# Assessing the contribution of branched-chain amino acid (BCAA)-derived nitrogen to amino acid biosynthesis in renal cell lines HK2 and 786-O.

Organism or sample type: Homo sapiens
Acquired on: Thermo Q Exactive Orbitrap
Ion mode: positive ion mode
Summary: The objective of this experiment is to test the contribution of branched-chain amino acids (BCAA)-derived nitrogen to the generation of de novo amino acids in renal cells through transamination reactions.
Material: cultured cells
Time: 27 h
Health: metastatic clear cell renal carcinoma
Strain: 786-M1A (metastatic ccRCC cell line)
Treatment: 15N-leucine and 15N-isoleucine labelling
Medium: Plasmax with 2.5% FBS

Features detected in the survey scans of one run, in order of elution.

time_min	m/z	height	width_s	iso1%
6.61	251.174	1.2e5	14	-
6.61	229.154	1.2e5	22	-
6.61	89.071	1.1e5	23	-
6.61	127.086	1.1e5	7	-
6.61	127.139	9.7e4	15	-
6.61	127.111	8.8e4	5	-
6.63	212.105	2.9e5	37	-
6.63	200.007	1.3e5	18	-
6.63	392.286	1.2e5	10	-
6.63	275.257	1.1e5	9	-
6.63	254.823	1.1e5	5	-
6.63	344.032	1.1e5	9	-
6.63	85.047	1.0e5	19	-
6.63	261.089	9.9e4	14	-
6.65	98.984	5.2e5	5	-
6.65	116.143	2.5e5	14	-
6.65	188.070	1.8e5	16	-
6.65	198.861	1.4e5	20	-
6.65	540.445	1.2e5	13	-
6.65	185.128	1.2e5	50	-
6.65	383.216	1.1e5	21	-
6.65	236.112	1.1e5	24	-
6.65	160.096	9.8e4	8	-
6.65	314.778	9.8e4	20	-
6.65	198.112	9.4e4	20	-
6.65	158.980	9.0e4	22	-
6.65	453.396	8.4e4	8	-
6.65	262.127	8.3e4	14	-
6.67	614.481	1.1e5	20	-
6.67	128.106	1.0e5	11	-
6.67	306.253	1.0e5	16	-
6.67	220.177	1.0e5	24	-
6.67	215.163	8.2e4	11	-
6.69	212.103	2.0e5	23	-
6.69	280.164	1.5e5	15	-
6.69	239.148	1.4e5	18	-
6.69	105.074	1.1e5	9	-
6.69	170.117	1.0e5	6	-
6.69	220.169	8.8e4	19	-
6.69	151.032	8.4e4	24	-
